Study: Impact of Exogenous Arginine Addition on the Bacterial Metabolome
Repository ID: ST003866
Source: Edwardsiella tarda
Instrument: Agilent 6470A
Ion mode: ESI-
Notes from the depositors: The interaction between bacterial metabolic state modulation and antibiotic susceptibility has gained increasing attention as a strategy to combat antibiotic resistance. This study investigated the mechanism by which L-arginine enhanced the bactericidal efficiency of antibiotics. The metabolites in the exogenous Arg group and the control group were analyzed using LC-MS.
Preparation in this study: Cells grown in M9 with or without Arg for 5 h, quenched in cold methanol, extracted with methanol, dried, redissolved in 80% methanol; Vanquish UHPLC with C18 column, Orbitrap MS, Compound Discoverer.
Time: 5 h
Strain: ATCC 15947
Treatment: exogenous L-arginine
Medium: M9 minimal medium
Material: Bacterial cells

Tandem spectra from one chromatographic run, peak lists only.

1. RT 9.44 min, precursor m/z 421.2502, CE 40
mass;intensity
78.9578;100
110.9840;75
167.0106;98
185.0211;25
218.8253;19
253.1549;11
253.2174;999
254.2207;32

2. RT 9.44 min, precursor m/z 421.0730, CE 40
mass;intensity
78.9578;91
110.9841;72
167.0106;100
185.0214;27
218.0351;17
253.2174;999
253.2817;15
254.2203;38

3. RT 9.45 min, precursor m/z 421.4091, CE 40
mass;intensity
78.9578;103
110.9840;71
167.0106;106
185.0213;21
253.1528;11
253.2175;999
254.2204;57

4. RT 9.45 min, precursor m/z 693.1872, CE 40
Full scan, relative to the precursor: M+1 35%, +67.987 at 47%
mass;intensity
60.0139;51
70.0979;41
78.9579;129
110.9841;74
112.9842;310
132.9078;44
167.0104;191
214.1096;40
217.7610;86
234.9987;71
253.2170;999
281.7874;44
284.3555;51
421.2350;406
489.2239;501

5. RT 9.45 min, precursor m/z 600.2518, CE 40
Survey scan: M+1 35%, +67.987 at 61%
mass;intensity
52.0534;50
57.8982;50
61.9871;44
78.9580;339
88.8953;41
112.9849;44
152.9951;313
154.1269;44
196.0378;88
228.0134;48
255.0778;47
267.2331;999
268.2359;382
353.0891;51
464.2066;63
464.2775;420
503.5150;55
532.2623;89

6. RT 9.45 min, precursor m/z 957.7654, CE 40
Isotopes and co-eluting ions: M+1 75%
mass;intensity
78.9580;130
110.9837;62
167.0110;98
224.8086;71
224.8303;104
248.8940;56
253.2173;999
421.2365;765

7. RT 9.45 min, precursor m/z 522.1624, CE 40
mass;intensity
76.0069;26
78.9578;731
96.9683;49
112.9842;61
113.9873;28
150.9802;31
152.9947;999
179.8901;44
196.8932;41
248.9595;33
255.2314;38
267.2330;236
268.2389;31
329.6716;33
349.0042;26
421.2372;253
454.2843;35
461.3947;29
522.1617;142

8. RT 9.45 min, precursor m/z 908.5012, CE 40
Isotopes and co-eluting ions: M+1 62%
mass;intensity
78.9576;291
110.9838;85
140.0103;42
167.0104;57
190.9974;52
196.0373;88
218.7962;54
218.8158;122
218.8361;144
218.8566;57
253.2170;521
267.2330;999
421.2367;327
464.2790;763
868.3290;49
908.5012;65

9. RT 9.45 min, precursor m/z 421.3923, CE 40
mass;intensity
78.9578;86
110.9841;73
167.0106;94
185.0212;24
218.8292;13
253.1530;12
253.2175;999
254.2206;62

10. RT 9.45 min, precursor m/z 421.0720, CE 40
mass;intensity
78.9578;80
110.9840;65
167.0106;92
185.0214;23
253.2174;999
254.2205;33

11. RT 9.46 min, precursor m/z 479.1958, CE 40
mass;intensity
75.0520;12
78.9578;123
110.9842;18
140.0102;17
152.9947;30
167.0100;34
196.0375;17
206.8978;14
214.0476;23
253.2172;230
254.2233;17
267.2327;23
268.2384;66
281.2484;435
282.2151;27
282.2519;999
283.2564;20
421.2342;96
479.1964;82

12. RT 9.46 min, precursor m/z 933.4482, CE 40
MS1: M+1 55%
mass;intensity
78.9579;135
110.9839;93
152.9949;88
167.0108;106
185.0213;40
253.2171;999
421.2356;594
489.2217;145
865.4706;72
870.2346;46

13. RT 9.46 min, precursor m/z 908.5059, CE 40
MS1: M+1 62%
mass;intensity
78.9579;279
140.0100;55
167.0104;58
196.0373;82
224.8214;47
253.2173;581
267.2331;999
421.2365;369
464.2777;702
559.0512;52
824.2045;45
908.5042;75

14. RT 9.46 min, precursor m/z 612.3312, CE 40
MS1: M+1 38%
mass;intensity
78.9577;182
139.9327;20
140.0105;43
152.9945;74
196.0373;117
214.2578;17
236.2331;20
267.2329;999
267.2601;14
268.2366;33
444.2778;21
449.0131;20
464.2780;628
465.2804;27
476.2859;29
612.3316;44

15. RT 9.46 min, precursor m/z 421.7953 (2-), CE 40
mass;intensity
63.3031;15
78.9578;79
110.9840;73
167.0106;100
185.0213;29
253.1536;14
253.2173;999
254.2205;92

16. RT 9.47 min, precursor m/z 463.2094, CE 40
mass;intensity
78.9578;125
140.0108;42
152.9951;13
196.0375;73
214.0479;17
227.2012;47
267.2332;999
267.3018;12
295.2643;12
395.2197;21

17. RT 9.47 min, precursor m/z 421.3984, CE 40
mass;intensity
78.9578;112
110.9840;78
167.0105;105
185.0210;25
253.2174;999
254.2205;40

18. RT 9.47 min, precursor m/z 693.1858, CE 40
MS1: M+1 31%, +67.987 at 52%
mass;intensity
78.9577;134
110.9838;65
112.9844;361
167.0101;164
180.9716;69
253.2174;999
321.2028;46
402.3435;43
421.2348;328
489.2247;453
572.8495;42
655.9265;45

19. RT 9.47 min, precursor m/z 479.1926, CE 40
mass;intensity
78.9578;103
110.9842;15
140.0108;25
152.9954;18
167.0100;22
206.8968;10
214.0475;30
253.2173;158
254.2202;21
255.2353;12
267.2357;11
268.2360;43
281.2484;440
282.2520;999
283.2589;17
421.2361;52
479.1965;56

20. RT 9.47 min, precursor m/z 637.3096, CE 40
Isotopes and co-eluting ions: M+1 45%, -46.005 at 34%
mass;intensity
78.9578;619
96.9685;68
115.9194;74
123.0809;40
152.9948;999
267.2331;195
279.8573;53
392.8113;49
421.2356;199
464.2805;67
478.9140;44
563.8489;46
575.3115;104
624.6168;46

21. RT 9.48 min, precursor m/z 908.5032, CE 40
mass;intensity
78.9578;270
138.0770;46
167.0096;71
196.0378;115
218.8020;108
218.8215;176
218.8416;153
218.8631;51
253.2171;614
267.2322;999
421.2369;316
453.7248;54
464.2770;625
604.5984;62
693.9211;60
890.3466;59
908.5040;93

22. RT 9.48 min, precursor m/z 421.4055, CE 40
mass;intensity
78.9578;79
110.9840;67
167.0106;100
185.0210;21
253.2174;999
253.2815;13
254.2204;69

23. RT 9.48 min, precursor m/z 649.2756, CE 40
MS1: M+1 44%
mass;intensity
78.0519;54
78.9578;999
96.9683;88
152.9948;656
171.0055;417
216.9903;61
218.7988;91
218.8179;197
218.8386;170
218.8615;67
267.2329;85
321.8268;62
398.6674;59
421.2383;163
649.2806;344

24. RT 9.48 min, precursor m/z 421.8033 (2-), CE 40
mass;intensity
63.3031;13
78.9578;90
110.9840;70
167.0106;105
185.0216;24
217.7171;22
217.7442;13
253.1526;11
253.2173;999
254.2205;132

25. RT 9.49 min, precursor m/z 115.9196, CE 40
mass;intensity
99.9246;317
100.9248;12
115.9197;999

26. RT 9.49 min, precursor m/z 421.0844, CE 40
mass;intensity
78.9578;115
110.9840;89
167.0106;102
185.0216;22
253.2173;999
253.2809;12
254.2213;20

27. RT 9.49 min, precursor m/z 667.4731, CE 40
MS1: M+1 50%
mass;intensity
95.9983;82
100.9323;209
115.9195;999
130.9430;443
247.0945;71
267.2329;263
275.7012;81
408.0843;87

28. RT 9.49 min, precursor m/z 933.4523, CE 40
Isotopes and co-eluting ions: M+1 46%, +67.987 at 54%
mass;intensity
78.9577;206
79.8785;33
93.0292;35
110.9839;106
129.1387;37
152.9954;59
155.8043;39
162.9945;36
167.0104;150
218.0103;34
218.9637;36
253.2171;999
421.2354;618
422.2420;44
489.2264;160
695.4851;79
865.4558;57

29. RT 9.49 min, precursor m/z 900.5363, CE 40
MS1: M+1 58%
mass;intensity
78.9579;118
217.7724;999
236.1696;78
253.2173;358
281.2487;997
305.6832;74
389.0186;70
421.2378;242
478.2924;614
720.8184;89

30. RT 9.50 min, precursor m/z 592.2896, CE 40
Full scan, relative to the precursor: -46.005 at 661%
mass;intensity
51.9021;76
78.9578;485
96.1010;67
139.9949;79
152.9946;999
217.7762;387
217.8157;101
219.8676;88
224.8417;117
267.2315;378
275.1967;76
279.2315;117
462.2176;84
505.5124;83

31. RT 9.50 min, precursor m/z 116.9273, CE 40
mass;intensity
99.9246;175
100.9246;39
116.9277;999

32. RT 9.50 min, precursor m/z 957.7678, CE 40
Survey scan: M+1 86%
mass;intensity
78.9577;167
98.9674;39
110.9839;121
152.9947;53
167.0102;64
206.1233;40
218.7962;280
218.8204;107
253.2169;999
254.2167;41
289.0035;40
421.2358;635
559.4871;46
574.3141;43
842.8365;44

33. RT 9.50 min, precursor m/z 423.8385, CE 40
mass;intensity
78.9578;169
80.9620;35
110.9841;104
112.9886;34
167.0108;101
168.0138;44
169.0148;57
185.0212;21
186.0255;11
187.0256;17
218.7921;28
218.8198;20
218.8389;13
227.2013;84
253.2172;543
254.2206;480
255.2235;999
256.2265;51

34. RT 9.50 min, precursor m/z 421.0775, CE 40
mass;intensity
78.9578;121
110.9840;85
167.0105;104
185.0207;24
217.8467;27
253.2173;999
253.2813;14
254.2204;15

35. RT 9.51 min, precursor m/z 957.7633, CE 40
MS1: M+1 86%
mass;intensity
78.9578;184
110.9843;84
167.0106;67
253.2168;999
253.2448;77
304.9153;43
378.7741;47
421.2356;724
478.2969;44
492.5444;44
531.2111;48
920.0791;47

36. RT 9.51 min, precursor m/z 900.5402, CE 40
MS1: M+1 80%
mass;intensity
78.9579;168
122.1072;98
224.8282;179
224.8509;84
253.2164;440
267.2317;104
281.2482;999
339.2521;86
421.2393;345
478.2938;917
556.3779;85

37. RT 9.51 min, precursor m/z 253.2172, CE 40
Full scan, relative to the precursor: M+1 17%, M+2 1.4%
mass;intensity
220.0394;12
253.2175;999

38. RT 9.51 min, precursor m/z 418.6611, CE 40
mass;intensity
53.6083;108
58.2028;102
58.7226;102
71.6714;123
104.2302;115
118.7691;113
138.7155;108
218.8140;199
218.8388;999
253.2967;120

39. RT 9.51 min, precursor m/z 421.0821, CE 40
mass;intensity
78.9578;96
110.9841;73
167.0105;95
185.0213;28
253.2174;999
253.2819;14
254.2211;25

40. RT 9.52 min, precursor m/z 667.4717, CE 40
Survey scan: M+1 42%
mass;intensity
78.9577;132
91.8904;80
100.9322;320
115.9194;999
130.9433;448
219.2062;273
219.2335;349
267.2332;178
283.1734;76
369.1428;89
398.4701;78
596.0858;87

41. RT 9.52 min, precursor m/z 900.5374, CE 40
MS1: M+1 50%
mass;intensity
78.9581;214
196.0375;79
246.1384;59
253.2171;402
281.2490;999
421.2400;250
478.2933;885
478.3615;85
487.3191;64
607.5587;70

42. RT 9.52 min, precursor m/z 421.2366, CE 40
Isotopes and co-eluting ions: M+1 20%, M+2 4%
mass;intensity
78.9578;82
110.9841;67
167.0105;100
185.0211;24
253.2173;999
254.2205;48
421.2359;347

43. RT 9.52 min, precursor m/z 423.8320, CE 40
mass;intensity
78.9578;174
80.9621;43
110.9840;107
111.9876;11
112.9881;27
167.0106;88
168.0138;44
169.0152;65
185.0216;22
186.0240;11
187.0256;16
217.8911;65
227.2011;88
253.2172;555
254.2207;499
255.2235;999
255.2874;10
256.2256;59

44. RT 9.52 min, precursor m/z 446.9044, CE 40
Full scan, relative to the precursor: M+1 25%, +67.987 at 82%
mass;intensity
118.9650;66
140.9473;62
146.9604;478
174.9552;999
242.9432;442
252.0234;82
310.9319;80
311.7035;69
414.2190;63

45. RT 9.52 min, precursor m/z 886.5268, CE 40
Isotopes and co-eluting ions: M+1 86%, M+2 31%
mass;intensity
66.9982;51
78.9580;195
84.8749;55
140.0103;72
152.9948;79
196.0378;61
218.7928;58
218.8134;207
218.8345;184
218.8562;100
253.2167;405
267.2327;999
386.2301;62
396.4195;63
421.2359;347
464.2774;840

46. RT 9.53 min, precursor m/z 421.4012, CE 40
mass;intensity
78.9578;99
110.9841;72
167.0105;91
185.0213;30
218.8106;18
253.1531;12
253.2175;999
254.2206;57

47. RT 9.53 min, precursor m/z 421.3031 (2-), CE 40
mass;intensity
63.3031;15
78.9578;68
110.9841;67
167.0106;107
185.0210;28
217.8211;27
253.2174;999
254.2206;123

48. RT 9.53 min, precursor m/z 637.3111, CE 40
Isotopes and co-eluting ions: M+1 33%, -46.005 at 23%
mass;intensity
78.9578;505
96.9688;60
115.9195;47
152.9946;999
171.0057;53
218.7831;80
218.8074;364
243.2541;42
267.2328;246
373.3071;53
421.2375;184
504.3079;44
517.2353;49
575.3163;71

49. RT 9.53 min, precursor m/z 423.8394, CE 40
mass;intensity
78.9578;191
80.9621;32
110.9840;112
111.9874;11
112.9879;29
152.9950;12
167.0106;94
168.0141;43
169.0146;63
185.0212;21
187.0262;18
218.8412;41
227.2012;102
253.2172;601
254.2206;481
255.2234;999
256.2260;56

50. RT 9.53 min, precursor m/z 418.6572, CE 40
mass;intensity
51.0443;184
53.9955;165
66.6724;224
70.0997;182
94.6778;195
118.1890;171
120.3016;197
139.3158;199
191.2618;211
220.3866;999

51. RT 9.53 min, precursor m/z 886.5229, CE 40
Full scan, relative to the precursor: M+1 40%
mass;intensity
78.9579;204
104.1182;73
112.9841;75
123.9583;77
138.0831;70
152.9951;81
190.1171;80
196.0375;100
217.8222;945
253.2174;411
267.2329;999
281.2484;109
331.2600;74
421.2368;402
421.2944;75
464.2778;979
507.6188;83
550.4802;80
